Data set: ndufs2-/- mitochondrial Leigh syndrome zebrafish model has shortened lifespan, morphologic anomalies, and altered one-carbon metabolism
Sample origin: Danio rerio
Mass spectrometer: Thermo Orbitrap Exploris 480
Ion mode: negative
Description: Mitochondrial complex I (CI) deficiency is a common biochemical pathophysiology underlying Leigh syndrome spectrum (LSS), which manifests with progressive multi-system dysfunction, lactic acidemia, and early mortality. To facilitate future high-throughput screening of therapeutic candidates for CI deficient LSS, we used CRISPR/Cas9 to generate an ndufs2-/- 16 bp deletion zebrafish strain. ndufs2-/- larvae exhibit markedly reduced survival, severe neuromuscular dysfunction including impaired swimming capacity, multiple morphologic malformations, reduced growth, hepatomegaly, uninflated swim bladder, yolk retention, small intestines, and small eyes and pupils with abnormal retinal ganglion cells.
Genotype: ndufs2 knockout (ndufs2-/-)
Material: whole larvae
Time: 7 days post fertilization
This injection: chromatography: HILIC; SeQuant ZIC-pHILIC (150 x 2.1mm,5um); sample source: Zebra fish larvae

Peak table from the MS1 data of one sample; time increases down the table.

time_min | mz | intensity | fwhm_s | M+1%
5.97 | 150.043 | 8.2e5 | 4 | -
5.97 | 208.001 | 7.7e5 | 13 | -
5.97 | 301.042 | 6.5e5 | 9 | -
5.97 | 242.079 | 6.4e5 | 14 | -
5.97 | 339.048 | 4.3e5 | 9 | -
5.97 | 301.092 | 3.2e5 | 6 | -
5.97 | 317.016 | 3.0e5 | 7 | -
5.97 | 496.106 | 2.2e5 | 10 | -
5.97 | 435.088 | 1.6e5 | 6 | -
5.97 | 512.080 | 1.6e5 | 7 | -
5.99 | 565.120 | 3.4e5 | 6 | -
5.99 | 287.990 | 2.6e5 | 13 | -
5.99 | 245.084 | 2.5e5 | 7 | -
5.99 | 434.073 | 1.9e5 | 13 | -
5.99 | 390.044 | 1.5e5 | 7 | -
6.02 | 376.114 | 1.1e6 | 9 | 20
6.02 | 151.040 | 9.1e5 | 11 | -
6.02 | 135.027 | 6.2e5 | 11 | -
6.02 | 243.063 | 4.8e5 | 13 | -
6.02 | 177.041 | 4.7e5 | 14 | -
6.02 | 278.030 | 4.5e5 | 11 | -
6.02 | 392.088 | 3.3e5 | 10 | -
6.02 | 261.042 | 3.1e5 | 13 | -
6.02 | 235.020 | 2.8e5 | 16 | -
6.02 | 354.132 | 2.7e5 | 7 | -
6.02 | 300.113 | 2.6e5 | 14 | -
6.02 | 192.088 | 2.4e5 | 9 | -
6.02 | 445.129 | 1.9e5 | 10 | -
6.02 | 275.059 | 1.7e5 | 10 | -
6.02 | 360.033 | 1.6e5 | 6 | -
6.02 | 458.118 | 1.6e5 | 11 | -
6.02 | 171.030 | 1.6e5 | 17 | -
6.02 | 367.359 | 1.5e5 | 17 | -
6.02 | 188.016 | 1.4e5 | 9 | -
6.04 | 262.056 | 1.8e6 | 11 | -
6.04 | 240.074 | 1.8e6 | 7 | 13
6.04 | 217.012 | 1.6e6 | 10 | -
6.04 | 133.016 | 1.5e6 | 9 | 10
6.04 | 115.021 | 1.3e6 | 9 | -
6.04 | 116.036 | 1.3e6 | 10 | -
6.04 | 315.097 | 6.4e5 | 13 | -
6.04 | 352.089 | 5.0e5 | 10 | -
6.04 | 192.998 | 5.0e5 | 10 | -
6.04 | 145.015 | 4.5e5 | 13 | -
6.04 | 240.024 | 3.8e5 | 14 | -
6.04 | 277.025 | 3.3e5 | 11 | -
6.04 | 127.004 | 3.2e5 | 10 | -
6.04 | 307.035 | 3.1e5 | 7 | -
6.04 | 108.021 | 3.0e5 | 16 | -
6.04 | 333.094 | 2.9e5 | 6 | -
6.04 | 213.005 | 2.7e5 | 13 | -
6.04 | 245.040 | 2.6e5 | 10 | -
6.04 | 354.082 | 2.4e5 | 16 | -
6.04 | 374.070 | 2.4e5 | 10 | -
6.04 | 211.009 | 2.3e5 | 14 | -
6.04 | 204.080 | 2.3e5 | 13 | -
6.04 | 549.146 | 2.3e5 | 11 | -
6.04 | 352.075 | 2.3e5 | 10 | -
6.04 | 152.024 | 1.9e5 | 16 | -
6.04 | 192.002 | 1.4e5 | 14 | -
6.06 | 270.976 | 1.3e6 | 11 | -
6.06 | 179.056 | 1.2e6 | 10 | -
6.06 | 288.987 | 1.1e6 | 11 | -
6.06 | 291.058 | 9.7e5 | 7 | -
6.06 | 261.047 | 7.0e5 | 11 | -
6.06 | 257.083 | 5.2e5 | 10 | -
6.06 | 247.014 | 4.3e5 | 16 | -
6.06 | 848.604 | 4.3e5 | 10 | -
6.06 | 269.980 | 4.3e5 | 11 | -
6.06 | 226.777 | 4.2e5 | 14 | -
6.06 | 429.155 | 2.9e5 | 10 | -
6.06 | 133.032 | 2.8e5 | 11 | -
6.06 | 328.046 | 2.7e5 | 10 | -
6.06 | 300.138 | 2.7e5 | 9 | -
6.06 | 272.076 | 2.7e5 | 7 | -
6.06 | 114.025 | 2.2e5 | 16 | -
6.06 | 183.030 | 2.1e5 | 20 | -
6.06 | 271.976 | 2.0e5 | 11 | -
6.06 | 289.038 | 2.0e5 | 14 | -
6.06 | 125.001 | 2.0e5 | 11 | -
6.06 | 134.031 | 1.9e5 | 10 | -
6.06 | 194.994 | 1.8e5 | 13 | -
6.06 | 344.059 | 1.7e5 | 14 | -
6.06 | 167.036 | 1.6e5 | 47 | -
6.09 | 238.094 | 8.8e5 | 10 | -
6.09 | 231.036 | 5.8e5 | 19 | -
6.09 | 171.015 | 4.9e5 | 16 | -
6.09 | 226.778 | 3.9e5 | 10 | -
6.09 | 331.071 | 3.2e5 | 13 | -
6.09 | 285.271 | 2.3e5 | 11 | -
6.09 | 227.166 | 2.2e5 | 9 | -
6.09 | 146.983 | 2.0e5 | 13 | -
6.09 | 213.150 | 1.9e5 | 30 | -
6.09 | 602.187 | 1.7e5 | 10 | -
6.11 | 202.120 | 1.9e6 | 9 | 14
6.11 | 187.049 | 9.8e5 | 11 | -
6.11 | 150.040 | 3.2e5 | 13 | -
6.11 | 154.013 | 2.5e5 | 9 | -
6.11 | 257.240 | 2.3e5 | 21 | -
6.11 | 314.134 | 1.8e5 | 6 | -
6.11 | 214.022 | 1.4e5 | 23 | -
6.14 | 215.054 | 6.0e5 | 7 | -
6.14 | 274.070 | 4.9e5 | 11 | -
6.14 | 142.021 | 3.2e5 | 79 | -
6.14 | 260.058 | 1.5e5 | 7 | -
6.16 | 203.020 | 1.0e6 | 17 | -
6.16 | 215.074 | 8.2e5 | 6 | -
6.16 | 189.058 | 7.6e5 | 20 | -
6.16 | 185.043 | 5.4e5 | 11 | -
6.16 | 226.084 | 5.2e5 | 7 | -
6.16 | 285.086 | 2.9e5 | 18 | -
6.16 | 188.062 | 2.6e5 | 19 | -
6.16 | 318.980 | 1.7e5 | 36 | -
6.18 | 192.053 | 4.9e5 | 11 | -
6.18 | 217.036 | 2.2e5 | 7 | -
6.18 | 318.083 | 2.0e5 | 9 | -
6.18 | 294.039 | 1.7e5 | 14 | -
6.18 | 189.077 | 1.7e5 | 7 | -
6.21 | 281.051 | 6.9e5 | 7 | -
6.21 | 124.002 | 6.1e5 | 21 | -
6.21 | 347.072 | 4.5e5 | 6 | -
6.21 | 103.040 | 2.8e5 | 16 | -
6.21 | 102.028 | 2.5e5 | 7 | -
6.21 | 215.129 | 1.7e5 | 17 | -
6.21 | 127.004 | 1.6e5 | 7 | -
6.23 | 198.077 | 1.5e6 | 4 | -
6.23 | 388.100 | 7.2e5 | 6 | -
6.23 | 433.160 | 6.3e5 | 9 | -
6.23 | 455.142 | 4.4e5 | 10 | -
6.23 | 308.087 | 3.9e5 | 10 | -
6.23 | 370.090 | 3.2e5 | 26 | -
6.23 | 172.062 | 2.2e5 | 10 | -
6.23 | 218.007 | 1.9e5 | 13 | -
6.23 | 169.087 | 1.6e5 | 33 | -
6.23 | 192.034 | 1.5e5 | 13 | -
6.25 | 152.003 | 1.6e6 | 9 | -
6.25 | 278.064 | 4.2e5 | 16 | -
6.25 | 196.089 | 2.3e5 | 20 | -
6.25 | 437.105 | 1.7e5 | 10 | -
6.25 | 157.051 | 1.7e5 | 13 | -
6.25 | 159.066 | 1.4e5 | 11 | -
6.28 | 650.172 | 1.5e6 | 20 | -
6.28 | 612.203 | 9.1e5 | 16 | 28
6.28 | 853.260 | 6.3e5 | 20 | -
6.28 | 831.265 | 5.9e5 | 14 | 59
6.28 | 394.151 | 5.6e5 | 20 | 34
6.28 | 432.113 | 5.5e5 | 21 | -
6.28 | 847.240 | 5.2e5 | 7 | -
6.28 | 628.181 | 4.8e5 | 4 | -
6.28 | 128.072 | 3.2e5 | 14 | -
6.28 | 268.094 | 2.9e5 | 16 | -
6.28 | 161.082 | 2.7e5 | 13 | -
6.28 | 146.083 | 2.0e5 | 12 | -
6.28 | 1089.300 | 1.6e5 | 19 | -
6.30 | 416.139 | 1.9e6 | 13 | -
6.30 | 155.066 | 7.7e5 | 21 | -
6.30 | 178.063 | 6.2e5 | 20 | -
6.30 | 475.144 | 3.9e5 | 11 | -
6.30 | 885.208 | 3.9e5 | 19 | -
6.30 | 870.237 | 3.9e5 | 19 | -
6.30 | 338.085 | 3.7e5 | 16 | -
6.30 | 294.050 | 3.0e5 | 21 | -
6.30 | 271.228 | 2.8e5 | 23 | -
6.30 | 1050.328 | 2.7e5 | 11 | -
6.30 | 354.062 | 2.3e5 | 27 | -
6.30 | 322.115 | 2.2e5 | 23 | -
6.30 | 1104.270 | 2.1e5 | 14 | -
6.30 | 93.046 | 2.0e5 | 11 | -
6.30 | 257.240 | 1.9e5 | 17 | -
6.30 | 169.018 | 1.9e5 | 7 | -
6.30 | 471.115 | 1.6e5 | 9 | -
6.30 | 141.019 | 1.6e5 | 17 | -
6.33 | 204.088 | 3.0e5 | 10 | -
6.33 | 1066.302 | 2.3e5 | 13 | -
6.33 | 158.989 | 2.1e5 | 13 | -
6.33 | 1072.323 | 1.7e5 | 19 | -
6.33 | 169.099 | 1.4e5 | 10 | -
6.35 | 147.067 | 6.7e5 | 10 | -
6.35 | 347.098 | 4.6e5 | 7 | -
6.35 | 111.020 | 4.5e5 | 16 | -
6.35 | 194.069 | 4.1e5 | 17 | -
6.35 | 232.083 | 2.0e5 | 14 | -
6.35 | 199.098 | 1.7e5 | 13 | -
6.35 | 400.137 | 1.5e5 | 14 | -
6.37 | 210.078 | 1.2e6 | 11 | -
6.37 | 196.079 | 5.8e5 | 19 | -
6.37 | 161.046 | 5.4e5 | 17 | -
6.37 | 237.092 | 4.1e5 | 9 | -
6.37 | 196.084 | 2.4e5 | 14 | -
6.37 | 279.080 | 2.1e5 | 20 | -
6.37 | 256.068 | 2.1e5 | 11 | -
6.37 | 242.221 | 2.1e5 | 30 | -
6.37 | 212.033 | 1.8e5 | 14 | -
6.37 | 363.046 | 1.6e5 | 12 | -
6.37 | 173.119 | 1.6e5 | 39 | -
6.37 | 238.095 | 1.5e5 | 14 | -
6.37 | 222.064 | 1.5e5 | 14 | -
6.37 | 254.221 | 1.5e5 | 31 | -
6.40 | 198.075 | 1.6e6 | 13 | -
6.40 | 214.049 | 4.8e5 | 13 | -
6.40 | 134.073 | 4.7e5 | 19 | -
6.40 | 133.051 | 4.7e5 | 9 | -
6.40 | 155.010 | 4.4e5 | 9 | -
6.40 | 134.028 | 3.9e5 | 14 | -
6.40 | 239.104 | 2.8e5 | 16 | -
6.40 | 171.030 | 2.2e5 | 26 | -
6.40 | 151.007 | 2.2e5 | 9 | -
6.40 | 395.143 | 1.6e5 | 10 | -
6.40 | 475.073 | 1.5e5 | 19 | -
6.40 | 473.094 | 1.5e5 | 14 | -
6.40 | 140.987 | 1.5e5 | 13 | -
6.42 | 149.046 | 1.8e6 | 9 | -
6.42 | 282.085 | 1.6e6 | 13 | 18
6.42 | 131.035 | 1.5e6 | 9 | -
6.42 | 179.056 | 1.1e6 | 6 | -
6.42 | 176.057 | 6.8e5 | 9 | -
6.42 | 163.061 | 5.7e5 | 7 | -
6.42 | 258.084 | 5.3e5 | 10 | -
6.42 | 651.175 | 4.6e5 | 16 | -
6.42 | 118.051 | 4.5e5 | 7 | -
6.42 | 98.025 | 4.3e5 | 13 | -
6.42 | 343.126 | 3.5e5 | 9 | -
6.42 | 127.002 | 3.3e5 | 21 | -
6.42 | 127.015 | 2.7e5 | 21 | -
6.42 | 226.778 | 2.5e5 | 17 | -
6.42 | 365.108 | 2.5e5 | 6 | -
6.42 | 497.139 | 2.3e5 | 24 | -
6.42 | 274.061 | 2.0e5 | 14 | -
6.42 | 156.067 | 1.5e5 | 17 | -
6.45 | 144.031 | 2.2e6 | 9 | -
6.45 | 155.002 | 1.5e6 | 20 | -
6.45 | 278.076 | 1.5e6 | 27 | -
6.45 | 126.020 | 1.1e6 | 6 | -
6.45 | 151.061 | 8.0e5 | 13 | -
6.45 | 341.111 | 6.1e5 | 7 | -
6.45 | 335.134 | 5.4e5 | 9 | -
6.45 | 635.201 | 4.9e5 | 10 | -
6.45 | 102.020 | 4.5e5 | 14 | -
6.45 | 144.067 | 3.9e5 | 11 | -
6.45 | 191.057 | 3.7e5 | 9 | -
6.45 | 666.146 | 2.9e5 | 20 | 42
6.45 | 205.036 | 2.4e5 | 13 | -
6.45 | 212.060 | 2.0e5 | 11 | -
6.45 | 213.186 | 1.5e5 | 33 | -
6.45 | 378.098 | 1.5e5 | 7 | -
6.45 | 157.015 | 1.5e5 | 13 | -
6.45 | 183.030 | 1.4e5 | 17 | -
6.47 | 110.073 | 2.0e6 | 6 | 9
6.47 | 165.020 | 1.7e6 | 17 | -
6.47 | 124.992 | 1.4e6 | 9 | -
6.47 | 869.234 | 8.6e5 | 20 | -
6.47 | 259.069 | 8.1e5 | 11 | -
6.47 | 175.025 | 5.5e5 | 7 | -
6.47 | 217.083 | 4.4e5 | 20 | -
6.47 | 153.087 | 4.4e5 | 19 | -
6.47 | 417.229 | 4.1e5 | 11 | 30
6.47 | 199.080 | 3.6e5 | 7 | -
6.47 | 142.051 | 3.5e5 | 13 | -
6.47 | 295.999 | 3.5e5 | 24 | -
6.47 | 437.117 | 3.0e5 | 19 | -
6.47 | 185.009 | 2.5e5 | 21 | -
6.47 | 162.983 | 2.4e5 | 106 | -
6.47 | 416.132 | 2.1e5 | 8 | -
6.47 | 176.047 | 1.7e5 | 20 | -
6.47 | 411.127 | 1.6e5 | 7 | -
6.47 | 207.051 | 1.5e5 | 26 | -
6.47 | 652.170 | 1.5e5 | 20 | -
6.47 | 233.155 | 1.5e5 | 9 | -
6.47 | 162.077 | 1.4e5 | 19 | -
6.47 | 167.035 | 1.4e5 | 10 | -
6.49 | 433.107 | 2.7e5 | 21 | -
6.49 | 285.271 | 2.6e5 | 20 | -
6.49 | 854.264 | 2.6e5 | 17 | -
6.49 | 453.091 | 2.2e5 | 26 | -
6.49 | 115.053 | 1.8e5 | 10 | -
6.49 | 322.072 | 1.6e5 | 6 | -
6.52 | 256.237 | 2.2e6 | 40 | -
6.52 | 150.068 | 4.3e5 | 19 | -
6.52 | 270.252 | 1.7e5 | 16 | -
6.52 | 724.105 | 1.5e5 | 21 | -
6.54 | 226.997 | 1.5e6 | 7 | -
6.54 | 203.020 | 9.6e5 | 17 | -
6.54 | 116.074 | 5.3e5 | 7 | -
6.54 | 386.121 | 2.7e5 | 17 | -
6.54 | 168.078 | 2.2e5 | 13 | -
6.54 | 116.074 | 2.1e5 | 14 | -
6.54 | 395.160 | 1.6e5 | 9 | -
6.54 | 167.037 | 1.4e5 | 10 | -
6.56 | 155.002 | 2.0e6 | 7 | -
6.56 | 301.141 | 2.3e5 | 11 | -
6.56 | 489.068 | 2.2e5 | 13 | -
6.56 | 96.009 | 1.6e5 | 64 | -
6.56 | 199.098 | 1.5e5 | 7 | -
6.59 | 112.052 | 1.6e6 | 36 | -
6.59 | 228.994 | 8.6e5 | 7 | -
6.59 | 218.055 | 6.8e5 | 20 | -
6.59 | 115.004 | 2.2e5 | 20 | -
6.59 | 257.240 | 1.7e5 | 19 | -
6.59 | 360.079 | 1.4e5 | 9 | -
6.61 | 129.020 | 8.4e5 | 9 | -
6.61 | 201.125 | 7.0e5 | 9 | -
6.61 | 254.032 | 6.8e5 | 17 | -
6.61 | 347.073 | 3.4e5 | 10 | -
6.61 | 300.058 | 2.8e5 | 13 | -
6.61 | 316.032 | 2.7e5 | 16 | -
6.61 | 256.029 | 2.4e5 | 10 | -
6.61 | 158.989 | 2.2e5 | 40 | -
6.61 | 112.988 | 1.6e5 | 7 | -
6.61 | 123.902 | 1.5e5 | 26 | -
6.61 | 139.052 | 1.5e5 | 24 | -
6.63 | 280.087 | 3.5e5 | 11 | -
6.63 | 166.037 | 2.3e5 | 9 | -
6.63 | 169.099 | 2.0e5 | 14 | -
6.63 | 157.995 | 1.4e5 | 47 | -
6.66 | 172.958 | 5.6e5 | 11 | -
6.66 | 180.053 | 1.5e5 | 9 | -
6.68 | 165.020 | 2.0e6 | 7 | -
6.68 | 256.060 | 4.8e5 | 6 | 13
6.68 | 343.073 | 3.6e5 | 13 | -
6.68 | 283.029 | 2.4e5 | 16 | -
6.71 | 191.020 | 1.5e6 | 14 | 6
6.71 | 202.027 | 5.6e5 | 23 | 24
6.71 | 116.973 | 2.0e5 | 31 | -
6.71 | 439.221 | 1.9e5 | 13 | -
6.71 | 236.993 | 1.8e5 | 17 | -
6.71 | 176.981 | 1.6e5 | 30 | -
6.71 | 174.114 | 1.6e5 | 9 | -
6.73 | 184.011 | 1.3e6 | 24 | 15
6.73 | 126.020 | 4.2e5 | 11 | -
6.73 | 114.031 | 2.4e5 | 13 | -
6.73 | 239.040 | 2.1e5 | 11 | -
6.73 | 214.996 | 1.8e5 | 9 | -
6.73 | 286.141 | 1.6e5 | 21 | -
6.75 | 144.031 | 8.3e5 | 11 | -
6.75 | 187.109 | 7.7e5 | 10 | 9
6.75 | 256.060 | 7.1e5 | 10 | 9
6.75 | 199.073 | 4.4e5 | 11 | -
6.75 | 97.005 | 2.2e5 | 11 | -
6.75 | 285.271 | 1.8e5 | 6 | -
6.75 | 135.032 | 1.5e5 | 10 | -
6.78 | 116.036 | 1.2e6 | 13 | -
6.78 | 220.120 | 8.2e5 | 10 | 10
6.78 | 146.083 | 3.9e5 | 11 | -
6.78 | 104.036 | 3.0e5 | 13 | -
6.78 | 459.140 | 1.6e5 | 13 | -
6.80 | 259.131 | 1.5e6 | 10 | 15
6.80 | 426.110 | 6.7e5 | 10 | 20
6.80 | 163.040 | 3.5e5 | 13 | -
6.80 | 202.049 | 3.2e5 | 14 | -
6.80 | 256.095 | 2.8e5 | 9 | -
6.80 | 189.088 | 2.0e5 | 9 | -
6.80 | 93.046 | 1.9e5 | 14 | -
6.80 | 341.172 | 1.7e5 | 9 | -
6.80 | 360.093 | 1.5e5 | 9 | -
6.83 | 262.070 | 9.8e5 | 13 | 15
6.83 | 383.123 | 8.9e5 | 9 | 17
6.83 | 399.097 | 5.7e5 | 10 | 23
6.83 | 238.026 | 5.0e5 | 14 | -
6.83 | 203.068 | 4.5e5 | 11 | -
6.83 | 421.079 | 3.0e5 | 10 | 20
6.83 | 322.079 | 2.9e5 | 10 | -
6.83 | 201.114 | 2.9e5 | 11 | -
6.83 | 218.023 | 2.8e5 | 11 | -
6.83 | 405.105 | 2.4e5 | 9 | -
6.83 | 191.057 | 2.4e5 | 17 | -
6.83 | 284.052 | 2.0e5 | 13 | -
6.83 | 265.045 | 1.4e5 | 10 | -
6.83 | 344.061 | 1.4e5 | 13 | -
6.85 | 137.036 | 1.9e6 | 14 | 7
6.85 | 182.057 | 6.3e5 | 10 | -
6.85 | 199.038 | 5.9e5 | 6 | -
6.85 | 272.055 | 2.9e5 | 17 | -
6.85 | 240.023 | 2.2e5 | 11 | -
6.85 | 254.000 | 2.2e5 | 11 | -
6.85 | 165.994 | 1.8e5 | 10 | -
6.85 | 331.067 | 1.5e5 | 11 | -
6.85 | 228.010 | 1.4e5 | 24 | -
6.87 | 278.046 | 1.9e6 | 10 | 7
6.87 | 204.088 | 9.3e5 | 9 | -
6.87 | 176.057 | 3.6e5 | 13 | -
6.87 | 175.025 | 3.5e5 | 16 | -
6.87 | 89.026 | 1.9e5 | 10 | -
6.87 | 350.110 | 1.5e5 | 7 | -
6.90 | 199.038 | 9.2e5 | 6 | -
6.90 | 180.070 | 2.1e5 | 10 | -
6.92 | 211.029 | 2.2e6 | 4 | -
6.92 | 102.056 | 1.8e6 | 4 | -
6.92 | 233.031 | 3.1e5 | 33 | -
6.92 | 251.035 | 3.0e5 | 9 | -
6.92 | 268.095 | 2.2e5 | 7 | -
6.92 | 193.023 | 2.1e5 | 7 | -
6.94 | 190.073 | 1.2e6 | 9 | 8
6.94 | 100.041 | 8.5e5 | 13 | -
6.94 | 109.041 | 3.7e5 | 26 | -
6.94 | 433.195 | 1.8e5 | 9 | -
6.94 | 159.078 | 1.6e5 | 21 | -
6.94 | 257.240 | 1.4e5 | 10 | -
6.97 | 338.074 | 6.2e5 | 23 | -
6.97 | 82.030 | 3.4e5 | 10 | -
6.97 | 228.049 | 2.4e5 | 9 | -
